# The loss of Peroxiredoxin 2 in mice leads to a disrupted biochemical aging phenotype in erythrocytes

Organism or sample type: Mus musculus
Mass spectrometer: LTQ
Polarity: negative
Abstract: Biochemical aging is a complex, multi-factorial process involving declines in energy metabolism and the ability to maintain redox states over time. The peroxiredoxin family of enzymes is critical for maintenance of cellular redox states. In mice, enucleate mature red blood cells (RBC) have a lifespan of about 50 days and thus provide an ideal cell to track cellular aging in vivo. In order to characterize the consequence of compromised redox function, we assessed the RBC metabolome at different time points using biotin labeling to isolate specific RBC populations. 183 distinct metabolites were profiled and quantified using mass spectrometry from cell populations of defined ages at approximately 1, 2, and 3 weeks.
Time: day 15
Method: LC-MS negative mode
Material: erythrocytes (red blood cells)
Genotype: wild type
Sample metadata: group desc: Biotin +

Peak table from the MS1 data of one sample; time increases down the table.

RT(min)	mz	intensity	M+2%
2.73	433.0	1.3e3	-
2.74	460.2	2.3e3	-
2.74	303.3	1.6e3	-
2.75	250.8	4.0e3	-
2.75	258.9	2.5e3	-
2.75	416.7	1.3e3	-
2.76	177.2	8.0e3	-
2.76	364.2	3.0e3	-
2.76	637.1	1.7e3	-
2.77	267.2	1.7e3	-
2.78	191.1	3.9e3	-
2.78	301.1	1.9e3	-
2.79	330.6	2.0e3	-
2.79	329.3	1.7e3	-
2.79	328.3	1.4e3	-
2.79	363.0	1.4e3	-
2.79	228.9	9.0e3	-
2.79	242.4	2.3e3	-
2.79	315.5	1.4e3	-
2.79	266.3	1.3e3	-
2.79	440.0	1.3e3	-
2.80	106.5	1.5e4	-
2.80	413.3	5.6e3	-
2.80	372.7	3.2e3	-
2.80	435.1	2.1e3	-
2.80	350.5	1.8e3	-
2.81	515.3	7.1e3	-
2.81	543.9	1.4e3	-
2.82	285.2	1.4e3	-
2.82	325.2	2.3e3	-
2.83	335.0	1.5e3	-
2.83	412.4	1.3e3	-
2.83	528.8	1.3e3	-
2.84	312.4	2.0e3	-
2.84	326.4	1.8e3	-
2.85	334.5	1.8e3	-
2.86	270.2	3.1e3	-
2.86	272.2	1.4e3	-
2.86	264.4	1.4e3	-
2.87	312.0	1.5e3	-
2.88	223.1	7.3e3	-
2.88	502.5	2.0e3	-
2.88	249.2	1.6e3	-
2.88	331.0	1.4e3	-
2.88	504.6	1.3e3	-
2.88	295.5	3.9e3	-
2.88	373.9	1.8e3	-
2.89	234.0	1.2e4	-
2.89	284.3	7.6e3	-
2.89	494.9	5.5e3	-
2.89	820.8	5.1e3	-
2.89	496.8	4.1e3	-
2.89	296.2	3.0e3	-
2.89	819.0	2.5e3	-
2.89	641.0	2.2e3	-
2.89	232.1	1.7e3	-
2.89	221.2	1.6e3	-
2.89	362.4	1.6e3	-
2.89	860.8	1.4e3	-
2.89	622.1	1.4e3	-
2.89	838.9	1.3e3	-
2.89	359.1	1.3e3	-
2.89	385.5	1.3e3	-
2.90	282.1	1.3e4	-
2.90	243.3	1.1e4	-
2.90	244.9	9.4e3	-
2.90	236.0	9.1e3	-
2.90	258.2	4.2e3	-
2.90	257.4	2.9e3	-
2.90	863.1	2.6e3	-
2.90	445.9	2.2e3	-
2.90	336.1	2.0e3	-
2.90	216.2	1.9e3	-
2.90	314.2	1.6e3	-
2.90	252.1	1.6e3	-
2.90	372.1	1.6e3	-
2.90	294.0	1.5e3	-
2.90	355.1	1.5e3	-
2.90	287.9	1.3e3	-
2.91	421.1	8.9e3	28
2.91	298.2	4.3e3	-
2.91	641.9	3.9e3	-
2.91	238.1	3.9e3	-
2.91	389.4	2.5e3	-
2.91	220.3	1.7e3	-
2.91	366.5	1.7e3	-
2.91	435.2	1.7e3	-
2.91	783.1	1.4e3	-
2.91	178.1	1.1e4	-
2.91	329.1	2.4e3	-
2.92	413.3	4.4e3	-
2.92	639.9	3.2e3	-
2.93	559.3	9.4e3	5
2.94	250.3	2.4e3	-
2.94	325.2	1.7e3	-
2.94	228.3	2.7e3	-
2.94	365.6	2.6e3	-
2.96	424.2	2.4e3	-
2.96	367.7	1.3e3	-
2.97	189.2	5.8e3	-
